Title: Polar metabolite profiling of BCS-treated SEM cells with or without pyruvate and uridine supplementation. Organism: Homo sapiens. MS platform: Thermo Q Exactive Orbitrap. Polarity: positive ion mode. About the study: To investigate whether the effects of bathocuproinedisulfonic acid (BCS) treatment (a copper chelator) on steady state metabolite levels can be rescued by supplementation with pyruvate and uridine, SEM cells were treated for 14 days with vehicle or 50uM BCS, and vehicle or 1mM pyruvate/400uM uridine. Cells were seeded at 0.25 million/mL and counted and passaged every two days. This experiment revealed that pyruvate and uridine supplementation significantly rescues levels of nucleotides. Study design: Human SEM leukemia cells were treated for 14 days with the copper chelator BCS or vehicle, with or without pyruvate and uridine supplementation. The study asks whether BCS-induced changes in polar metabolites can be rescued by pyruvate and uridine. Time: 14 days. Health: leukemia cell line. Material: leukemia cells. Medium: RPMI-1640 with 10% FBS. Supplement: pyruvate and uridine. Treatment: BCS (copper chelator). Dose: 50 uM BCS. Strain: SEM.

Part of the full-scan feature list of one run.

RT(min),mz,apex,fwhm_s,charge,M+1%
5.13,166.078,7.1e4,15,-,-
5.13,459.973,6.5e4,15,-,-
5.13,293.041,6.0e4,12,-,-
5.13,610.978,5.1e4,37,-,-
5.13,206.089,4.1e4,16,-,-
5.13,227.127,4.1e4,40,-,-
5.13,84.044,3.9e4,47,-,-
5.16,176.107,1.6e5,10,-,-
5.16,91.054,9.3e4,37,-,-
5.16,562.054,7.3e4,22,-,-
5.16,130.122,4.8e4,35,-,-
5.16,190.086,4.7e4,13,-,-
5.16,358.366,4.5e4,32,-,-
5.16,157.086,4.4e4,53,-,-
5.16,388.252,4.3e4,12,-,-
5.16,405.298,4.0e4,41,-,-
5.18,178.117,9.4e4,22,-,-
5.18,832.234,6.9e4,23,-,-
5.18,90.055,4.6e4,72,-,-
5.18,177.054,4.4e4,18,-,-
5.18,292.073,4.1e4,34,-,-
5.21,90.108,1.3e5,19,-,-
5.21,202.071,1.2e5,18,-,-
5.21,414.057,1.0e5,34,-,-
5.21,392.982,5.7e4,57,-,-
5.21,90.218,5.0e4,38,-,-
5.21,179.063,4.1e4,31,-,-
5.21,108.080,3.8e4,13,-,-
5.21,200.128,3.8e4,7,-,-
5.23,544.032,4.2e5,72,1,24
5.23,380.983,6.9e4,105,-,-
5.23,612.176,5.6e4,32,-,-
5.23,123.099,5.4e4,39,-,-
5.23,204.086,5.1e4,57,-,-
5.23,220.123,4.7e4,23,-,-
5.23,144.174,4.7e4,15,-,-
5.23,177.112,4.2e4,28,-,-
5.23,139.123,4.1e4,18,-,-
5.26,354.012,6.0e4,67,-,-
5.26,475.951,5.1e4,16,-,-
5.26,294.053,4.4e4,13,-,-
5.26,87.044,4.2e4,61,-,-
5.26,344.225,4.1e4,15,-,-
5.28,414.983,1.2e5,18,-,-
5.28,778.963,7.4e4,42,-,-
5.28,368.262,4.7e4,35,-,-
5.28,462.143,4.4e4,25,-,-
5.28,177.148,3.8e4,26,-,-
5.28,197.153,3.8e4,12,-,-
5.28,157.133,3.8e4,29,-,-
5.28,310.109,3.7e4,13,-,-
5.33,685.196,5.9e4,51,-,-
5.33,274.274,4.1e4,32,-,-
5.33,227.200,3.7e4,28,-,-
5.35,414.221,1.3e5,32,-,-
5.35,109.101,4.5e4,41,-,-
5.35,251.200,4.1e4,20,-,-
5.35,285.205,3.9e4,16,-,-
5.35,125.096,3.8e4,26,-,-
5.38,132.101,3.0e5,6,-,-
5.38,833.236,4.0e4,32,-,-
5.40,173.092,3.2e5,20,1,12
5.43,413.966,4.0e5,67,-,-
5.43,417.995,2.0e5,69,-,-
5.43,414.229,1.8e5,45,-,-
5.43,123.080,1.5e5,19,-,-
5.43,413.950,1.4e5,59,-,-
5.43,792.943,5.0e4,13,-,-
5.43,123.117,3.9e4,10,-,-
5.45,396.977,2.7e5,60,-,-
5.45,141.110,6.8e4,15,-,-
5.45,252.188,5.9e4,92,-,-
5.48,89.996,4.4e5,61,-,-
5.48,90.108,1.2e5,18,-,-
5.48,442.035,1.1e5,72,-,-
5.48,144.102,7.9e4,37,-,-
5.48,362.971,7.2e4,61,-,-
5.48,428.019,6.1e4,44,-,-
5.48,213.123,4.6e4,10,-,-
5.48,213.185,4.6e4,22,-,-
5.48,310.221,3.9e4,16,-,-
5.50,88.112,4.0e5,50,-,-
5.50,414.977,1.7e5,45,-,-
5.50,354.335,8.0e4,6,-,-
5.50,152.070,4.6e4,20,-,-
5.52,414.049,1.9e5,18,-,-
5.52,459.973,6.2e4,12,-,-
5.52,296.206,3.7e4,18,-,-
5.55,830.897,7.8e4,81,-,-
5.55,91.053,5.8e4,16,-,-
5.57,414.027,5.4e5,15,-,-
5.57,379.970,3.0e5,61,-,-
5.57,392.982,5.1e4,13,-,-
5.57,151.008,4.5e4,12,-,-
5.57,90.218,4.5e4,19,-,-
5.60,610.978,5.1e4,13,-,-
5.60,90.217,4.2e4,75,-,-
5.62,418.007,2.4e5,59,-,-
5.62,413.783,1.7e5,50,-,-
5.62,350.985,1.3e5,26,-,-
5.62,611.179,5.2e4,34,-,-
5.62,123.117,4.9e4,16,-,-
5.62,103.999,3.7e4,22,-,-
5.65,103.500,2.1e5,75,-,-
5.65,380.962,1.6e5,35,-,-
5.65,180.145,6.8e4,16,-,-
5.65,200.037,5.1e4,32,-,-
5.65,103.750,4.2e4,66,-,-
5.67,89.995,1.5e5,69,-,-
5.67,182.190,1.2e5,29,-,-
5.67,192.086,1.2e5,28,-,-
5.67,198.087,1.1e5,9,-,-
5.67,581.007,9.8e4,70,-,-
5.67,415.971,9.4e4,48,-,-
5.67,132.106,7.7e4,19,-,-
5.67,814.966,7.1e4,31,-,-
5.67,270.278,6.7e4,25,-,-
5.67,760.951,6.3e4,23,-,-
5.67,870.938,4.9e4,31,-,-
5.69,398.974,2.3e5,10,-,-
5.69,140.016,1.3e5,54,-,-
5.69,511.137,1.3e5,9,-,-
5.69,132.096,1.0e5,6,-,-
5.69,260.076,9.4e4,24,-,-
5.69,253.179,7.8e4,76,-,-
5.69,195.138,6.0e4,57,-,-
5.69,354.011,5.9e4,12,-,-
5.69,177.054,4.0e4,16,-,-
5.72,214.071,4.9e5,76,-,-
5.72,528.073,4.5e5,12,1,28
5.72,535.090,3.9e5,10,-,-
5.72,309.125,3.6e5,7,-,-
5.72,403.003,2.4e5,9,-,-
5.72,160.042,1.4e5,7,-,-
5.72,239.066,1.1e5,15,-,-
5.72,209.059,9.6e4,10,-,-
5.72,173.128,8.0e4,9,-,-
5.72,247.092,8.0e4,7,-,-
5.72,285.071,7.9e4,7,-,-
5.72,242.065,7.7e4,10,-,-
5.72,215.066,7.6e4,38,-,-
5.72,394.015,7.3e4,12,-,-
5.72,175.090,6.6e4,37,-,-
5.72,171.076,6.4e4,23,-,-
5.72,276.090,5.7e4,10,-,-
5.72,304.065,5.7e4,9,-,-
5.72,258.080,4.5e4,6,-,-
5.72,354.335,4.4e4,15,-,-
5.74,146.980,3.5e5,91,-,-
5.74,454.053,2.6e5,9,1,27
5.74,153.042,2.6e5,83,-,-
5.74,631.798,2.3e5,10,-,-
5.74,141.066,2.0e5,10,-,-
5.74,346.978,1.8e5,76,-,-
5.74,406.013,1.2e5,16,-,-
5.74,345.085,1.1e5,7,-,-
5.74,132.096,1.0e5,18,-,-
5.74,320.998,9.7e4,32,-,-
5.74,302.988,8.1e4,35,-,-
5.74,199.107,6.2e4,10,-,-
5.74,169.019,5.5e4,25,-,-
5.74,76.075,5.4e4,9,-,-
5.77,348.993,2.8e5,16,-,-
5.77,382.999,2.3e5,76,-,-
5.77,271.038,2.0e5,10,-,-
5.77,353.004,1.9e5,40,-,-
5.77,438.058,1.3e5,10,-,-
5.77,672.826,1.2e5,7,-,-
5.77,122.006,9.3e4,28,-,-
5.77,165.995,7.7e4,98,-,-
5.77,169.122,5.9e4,50,-,-
5.77,164.055,5.5e4,18,-,-
5.77,459.973,4.9e4,9,-,-
5.77,308.206,4.5e4,18,-,-
5.77,328.108,4.4e4,9,-,-
5.77,413.080,4.0e4,6,-,-
5.77,188.091,3.7e4,9,-,-
5.79,352.016,5.4e5,18,1,11
5.79,275.087,4.1e5,18,-,-
5.79,173.092,3.0e5,16,-,-
5.79,155.081,2.1e5,18,-,-
5.79,150.000,1.9e5,19,-,-
5.79,332.998,9.3e4,70,-,-
5.79,192.065,8.5e4,13,-,-
5.79,124.021,7.9e4,15,-,-
5.79,201.052,5.7e4,15,-,-
5.79,448.349,5.4e4,12,-,-
5.79,199.133,4.3e4,28,-,-
5.82,215.055,3.8e5,15,-,-
5.82,209.092,2.8e5,13,-,-
5.82,163.071,2.2e5,19,-,-
5.82,760.575,1.7e5,27,-,-
5.82,663.450,1.6e5,52,-,-
5.82,266.088,1.3e5,16,-,-
5.82,680.472,9.9e4,68,-,-
5.82,293.041,9.6e4,12,-,-
5.82,786.592,8.4e4,38,1,48
5.82,289.136,8.3e4,13,-,-
5.82,697.014,5.7e4,13,-,-
5.82,112.039,5.7e4,29,-,-
5.82,123.013,5.3e4,29,-,-
5.82,277.102,5.0e4,19,-,-
5.82,71.085,4.6e4,70,-,-
5.84,788.608,1.9e5,34,1,49
5.84,647.454,1.0e5,62,-,-
5.84,136.076,7.9e4,50,-,-
5.84,90.547,7.6e4,24,-,-
5.84,207.017,6.4e4,19,-,-
5.84,326.252,6.2e4,13,-,-
5.84,368.262,5.8e4,85,-,-
5.84,293.174,5.7e4,29,-,-
5.84,155.045,5.2e4,12,-,-
5.84,496.938,5.2e4,13,-,-
5.84,112.075,5.1e4,43,-,-
5.84,145.061,5.0e4,7,-,-
5.84,475.951,4.8e4,25,-,-
5.84,102.091,4.3e4,16,-,-
5.87,283.037,3.5e5,47,-,-
5.87,173.055,3.4e5,28,-,-
5.87,190.082,1.3e5,22,-,-
5.87,361.122,8.2e4,34,-,-
5.87,337.010,8.0e4,22,-,-
5.87,312.114,6.7e4,59,-,-
5.87,147.092,6.6e4,29,-,-
5.87,402.964,5.7e4,13,-,-
5.87,227.102,5.1e4,29,-,-
5.87,297.241,4.5e4,13,-,-
5.89,112.050,5.5e5,12,-,-
5.89,130.086,2.4e5,18,-,-
5.89,404.980,2.2e5,25,-,-
5.89,130.061,1.7e5,25,-,-
5.89,287.086,1.3e5,18,-,-
5.89,313.174,9.3e4,53,-,-
5.89,227.183,8.7e4,58,-,-
5.89,664.453,8.4e4,55,-,-
5.89,270.102,7.0e4,30,-,-
5.89,732.998,6.8e4,43,-,-
5.89,400.241,6.5e4,61,-,-
5.89,123.100,6.4e4,10,-,-
5.89,108.044,5.4e4,43,-,-
5.89,212.149,5.1e4,7,-,-
5.89,533.442,5.1e4,10,-,-
5.89,85.028,4.7e4,19,-,-
5.89,310.221,4.5e4,21,-,-
5.89,344.226,4.2e4,25,-,-
5.92,263.075,4.4e5,21,1,12
5.92,250.987,2.4e5,62,-,-
5.92,106.086,1.4e5,19,-,-
5.92,118.080,1.3e5,13,-,-
5.92,189.050,9.4e4,15,-,-
5.92,203.055,8.6e4,30,-,-
5.92,284.098,6.9e4,30,-,-
5.92,207.123,5.8e4,69,-,-
5.92,186.112,5.4e4,22,-,-
5.92,184.112,5.2e4,13,-,-
5.92,216.195,5.0e4,12,-,-
5.92,214.099,4.6e4,10,-,-
5.92,515.412,4.5e4,22,-,-
5.92,133.101,4.4e4,10,-,-
5.92,343.112,3.8e4,9,-,-
5.94,391.001,1.3e5,57,-,-
5.94,240.142,1.0e5,52,-,-
5.94,123.040,7.9e4,40,-,-
5.94,207.061,7.8e4,15,-,-
5.94,193.133,7.1e4,62,-,-
5.94,208.169,6.5e4,61,-,-
5.94,195.037,5.6e4,10,-,-
5.94,336.325,4.8e4,18,-,-
5.94,174.112,4.6e4,10,-,-
5.96,630.044,2.9e5,27,-,-
5.96,118.081,2.8e5,10,-,-
5.96,245.065,1.7e5,21,-,-
5.96,459.069,1.1e5,31,-,-
5.96,142.050,7.2e4,33,-,-
5.96,300.063,6.3e4,37,-,-
5.96,189.993,5.5e4,19,-,-
5.96,150.112,4.7e4,9,-,-
5.96,109.101,4.5e4,13,-,-
5.96,168.102,4.1e4,13,-,-
5.96,227.164,4.0e4,15,-,-
5.99,136.062,4.4e5,69,-,-
5.99,219.056,8.2e4,34,-,-
5.99,761.578,8.0e4,52,1,65
5.99,198.185,8.0e4,77,-,-
5.99,212.164,7.9e4,62,-,-
5.99,139.049,7.8e4,49,-,-
5.99,152.070,6.4e4,38,-,-
5.99,174.076,5.7e4,24,-,-
5.99,383.215,5.4e4,27,-,-
5.99,191.143,5.2e4,13,-,-
5.99,213.148,5.0e4,44,-,-
5.99,132.062,4.6e4,10,-,-
5.99,94.065,4.4e4,27,-,-
6.01,231.097,5.7e5,27,1,11
6.01,296.130,2.7e5,196,1,23
6.01,131.081,2.1e5,34,-,-
6.01,118.090,1.9e5,18,-,-
6.01,224.076,1.5e5,33,-,-
6.01,168.090,8.3e4,16,-,-
6.01,118.052,7.8e4,15,-,-
6.01,279.179,7.5e4,148,-,-
6.01,188.055,7.2e4,34,-,-
6.01,154.086,5.7e4,38,-,-
6.01,648.457,5.3e4,13,-,-
6.01,253.154,5.3e4,31,-,-
6.01,87.104,5.1e4,19,-,-
6.01,186.149,4.8e4,88,-,-
6.01,272.185,4.6e4,22,-,-
6.01,240.152,4.3e4,12,-,-
6.01,210.112,4.3e4,10,-,-
6.04,162.076,2.4e5,21,-,-
6.04,836.905,2.3e5,28,1,36
6.04,199.180,1.9e5,239,-,-
6.04,206.066,1.8e5,34,-,-
6.04,195.076,1.1e5,35,-,-
6.04,83.085,7.8e4,19,-,-
6.04,133.086,6.6e4,156,-,-
6.04,198.076,6.1e4,68,-,-
6.04,291.252,6.0e4,41,-,-
6.04,261.155,5.9e4,7,-,-
6.04,438.376,5.5e4,34,-,-
6.04,394.168,5.5e4,6,-,-
6.04,137.096,4.6e4,107,-,-
6.04,354.335,4.4e4,15,-,-
6.06,176.139,4.9e5,16,1,12
6.06,91.107,1.9e5,16,-,-
6.06,320.077,1.4e5,25,-,-
6.06,144.138,1.4e5,81,-,-
6.06,363.170,1.2e5,59,-,-
6.06,304.149,1.1e5,19,-,-
6.06,256.175,1.1e5,43,-,-
6.06,290.268,1.0e5,21,-,-
6.06,113.071,1.0e5,30,-,-
6.06,311.166,9.9e4,12,-,-
6.06,310.110,8.4e4,53,-,-
6.06,198.149,7.6e4,58,-,-
6.06,631.046,7.5e4,46,-,-
6.06,278.086,7.4e4,49,-,-
6.06,276.195,7.0e4,55,-,-
6.06,292.072,6.9e4,61,-,-
6.06,245.193,6.7e4,55,-,-
6.06,193.002,6.5e4,31,-,-
6.06,219.174,6.4e4,40,-,-
6.06,103.955,6.3e4,91,-,-
6.06,235.080,5.5e4,12,-,-
6.06,229.042,5.4e4,15,-,-
6.06,211.132,5.4e4,12,-,-
6.06,338.155,5.3e4,13,-,-
6.06,388.252,5.1e4,33,-,-
6.09,247.166,3.7e5,121,-,-
6.09,280.135,2.5e5,160,1,22
6.09,138.122,1.5e5,15,-,-
6.09,194.084,1.4e5,46,-,-
6.09,259.092,1.2e5,18,-,-
6.09,98.984,9.8e4,116,-,-
6.09,74.086,9.5e4,18,-,-
6.09,133.099,9.2e4,22,-,-
6.09,852.878,8.5e4,30,-,-
6.09,759.212,7.9e4,184,-,-
6.09,268.172,6.6e4,15,-,-
6.09,137.112,6.5e4,13,-,-
6.09,760.211,6.4e4,64,-,-
6.09,267.195,6.1e4,31,-,-
6.09,81.044,5.5e4,82,-,-
6.09,175.015,4.9e4,13,-,-
6.09,189.039,4.7e4,16,-,-
6.09,270.115,4.4e4,22,-,-
6.09,179.063,4.4e4,18,-,-
6.11,134.117,2.5e5,25,-,-
6.11,139.114,1.9e5,18,-,-
6.11,90.066,1.1e5,15,-,-
6.11,370.231,9.6e4,21,-,-
6.11,139.112,7.4e4,52,-,-
6.11,304.247,7.3e4,134,-,-
6.11,145.985,7.1e4,28,-,-
6.11,838.902,7.1e4,33,-,-
6.11,151.111,6.7e4,171,-,-
6.11,247.042,6.2e4,24,-,-
6.11,180.145,5.5e4,16,-,-
6.11,202.143,5.0e4,65,-,-
6.14,192.050,2.8e5,25,-,-
6.14,445.976,1.5e5,7,-,-
6.14,157.170,1.3e5,48,-,-
6.14,229.198,1.3e5,70,-,-
6.14,210.060,1.1e5,24,-,-
6.14,377.248,9.4e4,18,-,-
6.14,292.113,7.0e4,6,-,-
6.14,168.069,6.0e4,25,-,-
6.14,230.113,5.8e4,16,-,-
6.14,346.148,5.5e4,15,-,-
6.14,71.085,5.5e4,27,-,-
6.14,187.096,4.7e4,84,-,-
6.16,185.165,1.2e5,36,-,-
6.16,156.065,1.2e5,38,-,-
6.16,294.081,6.6e4,24,-,-
6.16,686.193,4.9e4,22,-,-
6.16,159.112,4.8e4,37,-,-
6.16,174.112,4.7e4,62,-,-
6.16,108.044,4.4e4,12,-,-
6.19,155.054,2.0e5,15,-,-
